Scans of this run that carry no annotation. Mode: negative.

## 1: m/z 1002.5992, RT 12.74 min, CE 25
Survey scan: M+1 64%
LARGE (above 30% of base peak): 267.970,658.346. MEDIUM (10-30%): 75.359,84.677,119.812,146.804,294.522,401.907.

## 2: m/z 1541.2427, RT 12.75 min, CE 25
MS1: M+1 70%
LARGE (above 30% of base peak): 281.250,728.563. MEDIUM (10-30%): 309.282,335.297,754.579. SMALL (below 10%): 436.286,446.304,464.319.

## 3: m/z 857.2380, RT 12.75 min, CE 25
LARGE (above 30% of base peak): 797.657. MEDIUM (10-30%): 168.043. SMALL (below 10%): 78.958.

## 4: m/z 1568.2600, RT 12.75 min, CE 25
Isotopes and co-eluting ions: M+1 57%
LARGE (above 30% of base peak): 335.297,336.300,754.578,755.582. SMALL (below 10%): 307.266,309.280,418.270,436.286.

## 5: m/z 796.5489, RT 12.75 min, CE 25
LARGE (above 30% of base peak): 78.958,168.043,281.249,728.562. MEDIUM (10-30%): 279.237,283.266,305.251,309.281,333.281,335.297.

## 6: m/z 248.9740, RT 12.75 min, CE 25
LARGE (above 30% of base peak): 248.974.

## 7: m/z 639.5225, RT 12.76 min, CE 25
LARGE (above 30% of base peak): 92.443,213.479,247.428,252.601,335.054,338.560,388.951.

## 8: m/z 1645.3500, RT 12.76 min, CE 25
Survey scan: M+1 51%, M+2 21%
LARGE (above 30% of base peak): 771.642,772.645,797.657,798.661. MEDIUM (10-30%): 78.958,168.043.

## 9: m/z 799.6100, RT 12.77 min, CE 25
LARGE (above 30% of base peak): 78.958,168.043. MEDIUM (10-30%): 122.985,169.047. SMALL (below 10%): 170.047.

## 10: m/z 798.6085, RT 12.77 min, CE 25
LARGE (above 30% of base peak): 78.958,168.043. SMALL (below 10%): 122.985,169.047.

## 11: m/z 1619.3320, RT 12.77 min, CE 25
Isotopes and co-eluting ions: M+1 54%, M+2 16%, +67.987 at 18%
LARGE (above 30% of base peak): 771.642,772.645. MEDIUM (10-30%): 168.043. SMALL (below 10%): 78.958,301.952,797.656.

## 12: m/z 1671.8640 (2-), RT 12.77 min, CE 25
LARGE (above 30% of base peak): 797.657,798.661,799.664. SMALL (below 10%): 78.958,168.043,857.679,858.681.

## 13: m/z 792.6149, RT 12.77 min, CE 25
LARGE (above 30% of base peak): 255.234,732.598. MEDIUM (10-30%): 331.269. SMALL (below 10%): 278.171,458.302,475.370,494.364.

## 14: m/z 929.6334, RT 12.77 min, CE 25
LARGE (above 30% of base peak): 112.985. MEDIUM (10-30%): 308.497,417.176.

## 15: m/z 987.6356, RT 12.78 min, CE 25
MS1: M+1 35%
LARGE (above 30% of base peak): 174.956. MEDIUM (10-30%): 146.961. SMALL (below 10%): 118.966.

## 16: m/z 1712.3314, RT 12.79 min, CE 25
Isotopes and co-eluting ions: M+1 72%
LARGE (above 30% of base peak): 112.985. MEDIUM (10-30%): 771.640,797.656. SMALL (below 10%): 168.043,772.642.

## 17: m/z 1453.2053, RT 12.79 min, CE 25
LARGE (above 30% of base peak): 797.657,798.662. MEDIUM (10-30%): 89.012,325.932,338.858,449.042,1431.147.

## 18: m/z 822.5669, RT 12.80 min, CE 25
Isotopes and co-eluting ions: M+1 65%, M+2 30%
LARGE (above 30% of base peak): 335.297,754.577. MEDIUM (10-30%): 305.250,772.646. SMALL (below 10%): 168.043,307.266,418.275,436.286.

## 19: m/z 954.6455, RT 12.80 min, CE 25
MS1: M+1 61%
LARGE (above 30% of base peak): 112.985. SMALL (below 10%): 115.045,163.937,165.182,179.913,303.213,361.363,422.923,461.160.

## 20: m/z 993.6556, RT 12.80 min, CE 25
LARGE (above 30% of base peak): 112.985. MEDIUM (10-30%): 797.665,947.721. SMALL (below 10%): 89.024,101.024,150.884,180.973,269.845,426.211.

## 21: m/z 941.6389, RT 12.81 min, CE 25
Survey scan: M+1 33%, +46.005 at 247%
LARGE (above 30% of base peak): 301.952,797.650. MEDIUM (10-30%): 128.959,156.873,643.541,837.871.

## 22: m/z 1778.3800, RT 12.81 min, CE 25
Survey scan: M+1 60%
LARGE (above 30% of base peak): 771.639,772.647. MEDIUM (10-30%): 78.958,174.956,944.699,945.713. SMALL (below 10%): 108.857,146.961,195.869,453.279.

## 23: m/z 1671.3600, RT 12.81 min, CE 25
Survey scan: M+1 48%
LARGE (above 30% of base peak): 797.657,798.661. MEDIUM (10-30%): 78.958,168.043. SMALL (below 10%): 799.661.

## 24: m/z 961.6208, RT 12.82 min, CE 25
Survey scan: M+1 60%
LARGE (above 30% of base peak): 174.956. MEDIUM (10-30%): 146.961. SMALL (below 10%): 118.966,301.901.

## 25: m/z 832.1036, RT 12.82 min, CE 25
LARGE (above 30% of base peak): 168.043,771.642,772.645. MEDIUM (10-30%): 78.958.

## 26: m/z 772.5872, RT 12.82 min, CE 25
LARGE (above 30% of base peak): 78.958,168.043. MEDIUM (10-30%): 169.047. SMALL (below 10%): 122.985.

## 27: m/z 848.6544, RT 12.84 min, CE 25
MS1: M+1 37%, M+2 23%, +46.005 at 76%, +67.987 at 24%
LARGE (above 30% of base peak): 335.297,798.662. MEDIUM (10-30%): 168.043,771.644,780.591. SMALL (below 10%): 78.958,105.128,303.235,444.295,462.300.

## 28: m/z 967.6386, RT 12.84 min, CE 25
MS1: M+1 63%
LARGE (above 30% of base peak): 112.985. MEDIUM (10-30%): 180.973,771.642.

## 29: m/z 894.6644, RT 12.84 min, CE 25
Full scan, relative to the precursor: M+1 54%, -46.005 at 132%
LARGE (above 30% of base peak): 301.218,329.250,359.297,834.643. MEDIUM (10-30%): 255.234,257.228,367.364,485.911,676.675,779.737.

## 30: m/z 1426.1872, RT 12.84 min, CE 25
LARGE (above 30% of base peak): 771.646. MEDIUM (10-30%): 111.113,121.163,199.953,206.113,246.106,301.976,1080.791.

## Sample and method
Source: Homo sapiens
Acquired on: ABI Sciex 6600 TripleTOF
Study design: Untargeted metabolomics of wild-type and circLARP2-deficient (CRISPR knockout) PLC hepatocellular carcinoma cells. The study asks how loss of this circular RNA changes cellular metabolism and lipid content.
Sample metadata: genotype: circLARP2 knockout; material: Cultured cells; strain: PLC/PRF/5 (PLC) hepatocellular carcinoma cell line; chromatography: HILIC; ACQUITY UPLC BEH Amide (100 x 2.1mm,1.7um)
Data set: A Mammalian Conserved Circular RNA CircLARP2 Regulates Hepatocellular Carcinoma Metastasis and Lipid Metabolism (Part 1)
